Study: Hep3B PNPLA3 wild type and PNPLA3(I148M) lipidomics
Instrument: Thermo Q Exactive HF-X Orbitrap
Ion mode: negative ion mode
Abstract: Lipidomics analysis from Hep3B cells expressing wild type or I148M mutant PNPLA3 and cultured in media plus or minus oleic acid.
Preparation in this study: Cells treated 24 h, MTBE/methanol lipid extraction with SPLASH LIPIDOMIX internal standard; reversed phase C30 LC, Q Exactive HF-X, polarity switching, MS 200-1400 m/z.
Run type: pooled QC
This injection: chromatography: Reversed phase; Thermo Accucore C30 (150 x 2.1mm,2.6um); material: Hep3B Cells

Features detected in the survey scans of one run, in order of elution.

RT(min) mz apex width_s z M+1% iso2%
19.97 248.8894 2.2e5 7 - - -
19.97 975.7665 1.5e5 4 1 82 -
19.97 430.0688 1.0e5 20 - - -
19.97 949.7500 8.6e4 4 - - -
19.99 204.9699 1.6e5 9 - - -
19.99 607.6036 1.5e5 100 - - -
19.99 500.4384 1.1e5 72 - - -
19.99 248.9361 6.7e4 21 - - -
19.99 207.0883 5.9e4 58 - - -
19.99 326.1871 4.7e4 13 - - -
19.99 280.9664 4.7e4 10 - - -
19.99 248.7139 4.3e4 10 - - -
19.99 498.9163 4.0e4 40 - - -
19.99 757.6460 4.0e4 21 - - -
20.00 597.5454 5.2e4 42 - - -
20.00 1546.9961 4.2e4 8 - - -
20.00 1378.9819 4.2e4 7 - - -
20.02 274.9766 2.0e5 50 - - -
20.02 611.5615 1.9e5 73 - - -
20.02 1482.0354 6.4e4 10 1 72 -
20.02 727.5106 4.9e4 10 - - -
20.02 203.9405 3.9e4 14 - - -
20.03 555.4981 3.3e5 91 1 43 -
20.03 485.4195 1.0e5 67 - - -
20.03 513.4514 9.6e4 89 - - -
20.03 667.6235 9.1e4 71 - - -
20.03 645.1504 4.9e4 17 - - -
20.03 610.5614 4.2e4 25 - - -
20.03 650.8679 4.2e4 7 - - -
20.05 640.5952 6.2e4 48 - - -
20.05 843.5920 4.8e4 5 - - -
20.06 294.9501 2.6e5 137 - - -
20.06 859.5876 1.0e5 6 1 74 -
20.06 510.8812 6.7e4 8 - - -
20.06 695.6546 5.8e4 68 1 67 -
20.06 606.9472 5.3e4 6 - - -
20.06 624.8681 4.7e4 7 - - -
20.08 813.5976 2.3e5 7 - - -
20.08 797.6027 1.4e5 5 - - -
20.08 793.6285 9.1e4 8 - - -
20.08 578.8686 4.7e4 7 - - -
20.08 1007.8979 4.1e4 14 - - -
20.09 442.8938 8.8e4 10 - - -
20.09 249.0278 6.5e4 5 - - -
20.09 724.8732 4.4e4 4 - - -
20.09 716.6163 3.9e4 4 - - -
20.11 504.9363 2.4e5 30 - - -
20.11 522.9142 5.4e4 32 - - -
20.11 280.8982 5.3e4 40 - - -
20.11 376.9035 4.8e4 7 - - -
20.11 392.9563 4.1e4 5 - - -
20.11 582.5312 3.9e4 13 - - -
20.12 238.9315 1.3e5 34 - - -
20.12 308.9159 5.0e4 35 - - -
20.12 297.0589 4.3e4 37 - - -
20.14 402.9844 1.4e5 34 - - -
20.14 330.9933 6.3e4 7 - - -
20.14 248.9936 6.1e4 8 - - -
20.14 942.8492 4.9e4 4 - - -
20.14 295.9524 4.7e4 11 - - -
20.14 243.9466 4.1e4 38 - - -
20.14 723.6857 4.1e4 30 - - -
20.15 249.0324 2.1e5 18 - - -
20.15 248.9797 1.0e5 9 - - -
20.15 297.1528 7.8e4 67 - - -
20.15 214.4578 6.5e4 13 - - -
20.15 248.9884 6.4e4 18 - - -
20.15 298.9572 5.9e4 12 - - -
20.15 372.9015 4.9e4 13 - - -
20.17 248.9749 2.2e5 6 - - -
20.17 248.9840 8.8e4 8 - - -
20.17 211.0971 7.1e4 30 - - -
20.17 326.9044 4.3e4 10 - - -
20.18 951.7658 1.8e5 7 1 69 -
20.18 248.8850 1.7e5 5 - - -
20.18 250.1082 1.3e5 4 - - -
20.18 247.8199 1.1e5 4 - - -
20.18 622.6226 7.8e4 66 - - -
20.18 978.7852 6.6e4 5 1 57 -
20.18 356.1439 4.5e4 6 - - -
20.20 925.7501 1.1e5 5 1 80 -
20.21 226.9658 2.5e5 26 - - -
20.21 285.9085 5.2e4 16 - - -
20.23 856.7628 3.8e4 4 - - -
20.24 404.9289 1.4e5 13 1 18 -
20.24 215.0046 7.0e4 9 - - -
20.24 891.7220 5.0e4 6 1 65 52
20.24 268.9543 4.8e4 15 - - -
20.24 257.0517 4.5e4 9 - - -
20.24 217.0002 4.1e4 7 - - -
20.26 849.7191 2.5e5 5 1 61 -
20.27 225.0072 9.8e4 9 - - -
20.27 1003.7966 8.8e4 4 1 66 -
20.27 249.0365 5.9e4 7 - - -
20.27 227.9666 4.4e4 16 - - -
20.29 977.7819 9.7e4 5 1 82 -
20.29 242.1760 6.5e4 29 - - -
20.29 228.9634 4.6e4 20 - - -
20.29 299.0261 4.4e4 12 - - -
20.29 315.2538 3.8e4 9 - - -
20.30 362.9410 1.2e5 59 - - -
20.30 429.1504 5.7e4 13 - - -
20.30 251.0921 4.4e4 15 - - -
20.30 225.8968 4.4e4 54 - - -
20.30 210.9686 3.8e4 18 - - -
20.32 1432.0234 5.4e4 16 - - -
20.33 267.0099 1.7e5 25 - - -
20.33 440.4188 7.2e4 23 - - -
20.33 266.9323 5.3e4 24 - - -
20.33 297.2432 4.0e4 8 - - -
20.35 250.9643 3.5e5 23 - - -
20.35 248.9797 1.0e5 24 - - -
20.35 248.8927 1.0e5 4 - - -
20.35 359.0707 7.3e4 25 - - -
20.35 368.8893 5.7e4 20 - - -
20.35 226.9847 4.1e4 11 - - -
20.36 248.9450 3.0e5 22 - - -
20.36 569.5140 7.1e4 22 - - -
20.36 757.6462 3.9e4 4 - - -
20.38 499.4353 2.8e5 22 1 33 -
20.38 446.9057 2.0e5 21 - - -
20.38 348.9539 1.1e5 22 - - -
20.38 214.4611 9.9e4 9 - - -
20.38 248.9841 7.6e4 9 - - -
20.38 522.9144 6.8e4 18 - - -
20.38 457.3882 6.6e4 23 1 32 -
20.38 280.8983 5.8e4 20 - - -
20.38 298.9572 5.8e4 22 - - -
20.38 1433.0286 5.1e4 15 - - -
20.38 956.8655 5.0e4 6 - - -
20.38 464.9547 4.9e4 20 - - -
20.38 462.3230 4.8e4 21 - - -
20.38 231.9852 4.7e4 23 - - -
20.38 657.4746 4.4e4 11 - - -
20.39 583.5301 2.3e5 21 - - -
20.39 248.8895 2.1e5 10 - - -
20.39 400.9091 1.6e5 21 - - -
20.39 536.8839 1.6e5 21 - - -
20.39 556.5014 1.3e5 21 - - -
20.39 249.0284 1.3e5 3 - - -
20.39 612.5639 8.5e4 21 - - -
20.39 702.5874 6.8e4 19 - - -
20.39 953.7816 5.9e4 6 - - -
20.39 308.9159 5.4e4 20 - - -
20.39 797.6033 5.0e4 7 - - -
20.39 352.9879 4.8e4 15 - - -
20.39 1459.0417 4.6e4 18 - - -
20.41 334.9971 1.7e5 22 - - -
20.41 374.9067 1.2e5 19 - - -
20.41 430.0689 9.0e4 21 - - -
20.41 442.8940 8.0e4 18 - - -
20.41 227.9815 7.4e4 21 - - -
20.41 333.9379 7.2e4 18 - - -
20.41 650.6539 6.3e4 23 - - -
20.41 396.8907 5.5e4 10 - - -
20.41 275.0764 4.4e4 9 - - -
20.42 436.9493 9.2e4 21 - - -
20.42 538.9595 9.1e4 19 - - -
20.42 609.5584 8.4e4 22 - - -
20.42 202.9391 5.9e4 21 - - -
20.42 439.8884 5.1e4 21 - - -
20.42 510.8812 4.4e4 17 - - -
20.42 223.0281 4.0e4 134 - - -
20.42 604.8718 4.0e4 5 - - -
20.42 369.3373 3.8e4 17 - - -
20.44 621.6190 1.6e5 94 - - -
20.44 727.5996 4.4e4 25 - - -
20.45 608.6068 7.2e4 90 - - -
20.45 272.0192 4.6e4 22 - - -
20.45 668.6266 4.1e4 21 - - -
20.45 431.0296 3.9e4 12 - - -
20.47 248.9890 8.4e4 12 - - -
20.47 371.9010 6.6e4 25 - - -
20.47 407.1685 6.6e4 21 - - -
20.47 303.9135 5.8e4 38 - - -
20.47 330.9934 5.7e4 21 - - -
20.47 232.9144 4.3e4 20 - - -
20.48 357.0111 6.4e4 21 - - -
20.48 435.8938 6.0e4 21 - - -
20.48 889.7499 5.3e4 3 - - -
20.50 300.9744 1.9e5 64 - - -
20.50 204.9699 1.7e5 21 - - -
20.50 238.9315 1.7e5 21 - - -
20.50 332.9218 1.5e5 23 - - -
20.50 979.7962 9.2e4 3 - - -
20.50 541.4829 7.4e4 21 - - -
20.50 695.6548 6.3e4 20 1 45 -
20.50 471.4039 5.2e4 22 - - -
20.50 271.2281 4.9e4 39 - - -
20.50 241.9959 4.7e4 14 - - -
20.50 514.4541 4.4e4 21 - - -
20.51 234.9293 6.4e4 23 - - -
20.51 297.0589 4.8e4 21 - - -
20.51 372.9017 4.4e4 12 - - -
20.51 376.9037 4.0e4 17 - - -
20.51 392.9561 3.8e4 17 - - -
20.53 402.9845 1.8e5 21 - - -
20.53 306.9190 1.7e5 21 - - -
20.53 514.8930 1.2e5 20 - - -
20.53 588.8977 9.4e4 18 - - -
